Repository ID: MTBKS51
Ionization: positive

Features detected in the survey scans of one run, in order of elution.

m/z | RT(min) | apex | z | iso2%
159.967 | 8.68 | 3.0e1 | - | -
154.992 | 8.72 | 4.4e1 | - | -
169.982 | 8.73 | 3.9e1 | - | -
156.968 | 8.73 | 3.0e1 | - | -
149.956 | 8.74 | 3.3e1 | - | -
159.969 | 8.75 | 3.2e1 | - | -
171.993 | 8.77 | 3.0e1 | - | -
158.004 | 8.79 | 1.1e2 | - | -
111.984 | 8.79 | 4.6e1 | - | -
154.991 | 8.82 | 5.4e1 | - | -
171.993 | 8.85 | 3.0e1 | - | -
267.127 | 8.91 | 8.4e1 | - | -
466.221 | 8.91 | 6.3e1 | 1 | -
425.140 | 8.91 | 5.1e1 | - | -
486.100 | 8.91 | 4.6e1 | - | -
432.236 | 8.92 | 9.8e1 | - | -
790.387 | 8.92 | 6.4e1 | 1 | 25
369.174 | 8.92 | 3.5e1 | - | -
433.246 | 8.92 | 3.3e1 | - | -
474.248 | 8.93 | 9.5e1 | 1 | -
121.066 | 8.93 | 7.9e1 | - | -
488.261 | 8.93 | 3.4e1 | - | -
169.979 | 8.93 | 3.2e1 | - | -
474.252 | 8.94 | 9.5e1 | 1 | -
389.190 | 8.95 | 6.6e1 | - | -
281.105 | 8.95 | 4.1e1 | - | -
432.240 | 8.99 | 8.1e1 | 1 | -
139.988 | 9.02 | 4.0e1 | - | -
267.126 | 9.04 | 5.8e1 | - | -
389.187 | 9.04 | 5.1e1 | - | -
149.956 | 9.04 | 4.6e1 | - | -
169.979 | 9.04 | 3.3e1 | - | -
186.959 | 9.05 | 1.1e2 | - | -
419.228 | 9.07 | 6.1e1 | - | -
433.239 | 9.07 | 3.1e1 | 1 | -
139.991 | 9.07 | 3.1e1 | - | -
425.133 | 9.08 | 3.5e1 | - | -
156.976 | 9.08 | 3.0e1 | - | -
159.967 | 9.08 | 2.9e1 | - | -
111.986 | 9.09 | 3.8e1 | - | -
169.977 | 9.12 | 3.3e1 | - | -
141.961 | 9.16 | 7.2e1 | - | -
102.016 | 9.17 | 5.4e1 | - | -
182.976 | 9.20 | 4.1e1 | - | -
139.986 | 9.20 | 3.1e1 | - | -
267.126 | 9.22 | 5.3e1 | - | -
115.967 | 9.25 | 2.9e1 | - | -
154.988 | 9.27 | 6.1e1 | - | -
389.195 | 9.28 | 3.7e1 | - | -
242.286 | 9.31 | 6.2e1 | 1 | -
141.960 | 9.32 | 6.4e1 | - | -
466.230 | 9.34 | 3.1e1 | - | -
474.245 | 9.35 | 5.6e1 | - | -
389.186 | 9.37 | 4.2e1 | - | -
115.969 | 9.38 | 3.1e1 | - | -
432.239 | 9.39 | 6.2e1 | - | -
419.226 | 9.39 | 5.5e1 | - | -
111.986 | 9.39 | 3.9e1 | - | -
486.094 | 9.39 | 2.9e1 | 1 | -
409.162 | 9.41 | 3.1e1 | - | -
159.970 | 9.42 | 3.0e1 | - | -
141.961 | 9.48 | 7.0e1 | - | -
102.014 | 9.50 | 3.4e1 | - | -
169.978 | 9.51 | 3.3e1 | - | -
149.952 | 9.53 | 4.2e1 | - | -
387.177 | 9.55 | 3.2e1 | - | -
154.986 | 9.56 | 4.7e1 | - | -
102.508 | 9.60 | 2.8e1 | - | -
111.985 | 9.61 | 3.5e1 | - | -
242.284 | 9.67 | 5.8e1 | - | -
149.952 | 9.67 | 3.8e1 | - | -
182.978 | 9.67 | 5.2e1 | - | -
171.989 | 9.70 | 3.1e1 | - | -
115.966 | 9.71 | 3.2e1 | - | -
184.985 | 9.72 | 3.3e1 | - | -
182.989 | 9.74 | 3.2e1 | - | -
154.991 | 9.80 | 4.4e1 | - | -
141.961 | 9.83 | 8.0e1 | - | -
242.288 | 9.83 | 5.1e1 | - | -
186.960 | 9.87 | 9.7e1 | - | -
111.985 | 9.90 | 3.9e1 | - | -
171.994 | 9.93 | 3.0e1 | - | -
100.509 | 9.94 | 3.1e1 | - | -
102.016 | 10.00 | 3.3e1 | - | -
139.989 | 10.01 | 3.9e1 | - | -
130.009 | 10.04 | 7.2e1 | - | -
346.295 | 10.05 | 6.4e1 | - | -
111.520 | 10.05 | 2.9e1 | - | -
154.994 | 10.07 | 3.8e1 | - | -
186.957 | 10.08 | 9.0e1 | - | -
115.965 | 10.10 | 3.2e1 | - | -
184.983 | 10.14 | 3.8e1 | - | -
171.993 | 10.14 | 2.9e1 | - | -
186.959 | 10.16 | 8.7e1 | - | -
154.992 | 10.21 | 4.3e1 | - | -
169.980 | 10.21 | 2.9e1 | - | -
149.954 | 10.27 | 4.8e1 | - | -
354.283 | 10.28 | 4.6e1 | 1 | -
186.961 | 10.32 | 9.4e1 | - | -
141.961 | 10.32 | 6.3e1 | - | -
102.508 | 10.35 | 2.8e1 | - | -
368.299 | 10.38 | 3.5e1 | - | -
354.282 | 10.40 | 5.3e1 | - | -
141.961 | 10.41 | 6.3e1 | - | -
186.959 | 10.43 | 7.7e1 | - | -
102.506 | 10.49 | 2.9e1 | - | -
184.987 | 10.52 | 3.3e1 | - | -
102.508 | 10.53 | 3.4e1 | - | -
115.968 | 10.57 | 2.9e1 | - | -
153.952 | 10.60 | 3.0e1 | - | -
111.520 | 10.65 | 3.0e1 | - | -
184.986 | 10.66 | 4.4e1 | - | -
169.980 | 10.66 | 2.9e1 | - | -
141.963 | 10.69 | 5.8e1 | - | -
186.959 | 10.70 | 7.6e1 | - | -
154.990 | 10.71 | 4.4e1 | - | -
111.987 | 10.71 | 2.8e1 | - | -
139.989 | 10.73 | 4.6e1 | - | -
102.014 | 10.74 | 3.3e1 | - | -
100.509 | 10.82 | 3.7e1 | - | -
151.954 | 10.83 | 3.2e1 | - | -
115.966 | 10.87 | 2.9e1 | - | -
200.202 | 10.89 | 3.7e1 | - | -
186.962 | 10.90 | 7.6e1 | - | -
128.953 | 10.91 | 5.2e1 | - | -
141.962 | 11.03 | 5.5e1 | - | -
115.966 | 11.12 | 3.4e1 | - | -
139.990 | 11.14 | 4.7e1 | - | -
184.985 | 11.14 | 4.8e1 | - | -
151.953 | 11.17 | 2.9e1 | - | -
141.961 | 11.21 | 6.7e1 | - | -
149.955 | 11.21 | 5.0e1 | - | -
154.990 | 11.21 | 4.2e1 | - | -
141.958 | 11.25 | 5.5e1 | - | -
184.989 | 11.25 | 3.6e1 | - | -
139.992 | 11.28 | 4.8e1 | - | -
184.987 | 11.32 | 3.9e1 | - | -
130.970 | 11.33 | 3.5e1 | - | -
186.960 | 11.40 | 6.7e1 | - | -
102.508 | 11.43 | 3.9e1 | - | -
141.961 | 11.44 | 5.8e1 | - | -
184.988 | 11.45 | 4.2e1 | - | -
143.963 | 11.47 | 2.9e1 | - | -
151.952 | 11.50 | 3.2e1 | - | -
130.968 | 11.52 | 4.5e1 | - | -
182.964 | 11.53 | 4.0e1 | - | -
184.984 | 11.56 | 4.6e1 | - | -
335.282 | 11.56 | 3.8e1 | - | -
186.963 | 11.63 | 6.4e1 | - | -
291.252 | 11.64 | 3.2e1 | - | -
128.951 | 11.64 | 3.1e1 | - | -
151.952 | 11.65 | 2.9e1 | - | -
186.960 | 11.67 | 5.6e1 | - | -
528.415 | 11.71 | 6.3e1 | - | -
184.987 | 11.72 | 5.1e1 | - | -
291.257 | 11.73 | 2.9e1 | - | -
454.369 | 11.75 | 3.4e1 | - | -
335.278 | 11.75 | 4.7e1 | - | -
528.410 | 11.76 | 6.7e1 | 1 | -
379.306 | 11.76 | 3.6e1 | - | -
139.989 | 11.78 | 5.3e1 | - | -
401.283 | 11.78 | 2.8e1 | - | -
182.969 | 11.80 | 5.1e1 | - | -
440.363 | 11.82 | 8.2e1 | - | -
366.323 | 11.82 | 3.7e1 | - | -
141.963 | 11.84 | 4.7e1 | - | -
184.985 | 11.85 | 4.7e1 | - | -
113.016 | 11.85 | 3.1e1 | - | -
423.341 | 11.85 | 3.0e1 | - | -
484.383 | 11.86 | 1.0e2 | - | -
396.330 | 11.86 | 4.4e1 | - | -
151.953 | 11.87 | 3.3e1 | - | -
335.282 | 11.88 | 6.2e1 | - | -
143.963 | 11.91 | 3.1e1 | - | -
149.955 | 11.91 | 5.9e1 | - | -
130.011 | 11.91 | 5.1e1 | - | -
379.310 | 11.92 | 4.8e1 | - | -
130.968 | 11.92 | 3.5e1 | - | -
141.961 | 11.94 | 5.3e1 | - | -
128.954 | 11.95 | 3.6e1 | - | -
154.986 | 11.96 | 4.0e1 | - | -
529.413 | 11.96 | 3.4e1 | - | -
485.392 | 11.97 | 3.6e1 | - | -
184.988 | 11.97 | 5.2e1 | - | -
379.303 | 11.98 | 4.7e1 | - | -
366.323 | 12.01 | 5.2e1 | - | -
498.396 | 12.02 | 4.8e1 | - | -
410.346 | 12.02 | 6.0e1 | - | -
111.518 | 12.02 | 3.8e1 | - | -
424.353 | 12.02 | 2.9e1 | - | -
380.328 | 12.03 | 4.8e1 | - | -
660.494 | 12.04 | 3.2e1 | - | -
186.965 | 12.05 | 5.5e1 | - | -
379.309 | 12.05 | 5.3e1 | - | -
542.428 | 12.05 | 4.4e1 | - | -
396.332 | 12.07 | 6.6e1 | - | -
277.186 | 12.07 | 2.9e1 | 1 | -
184.985 | 12.08 | 5.4e1 | - | -
423.327 | 12.08 | 3.8e1 | - | -
130.967 | 12.08 | 3.5e1 | - | -
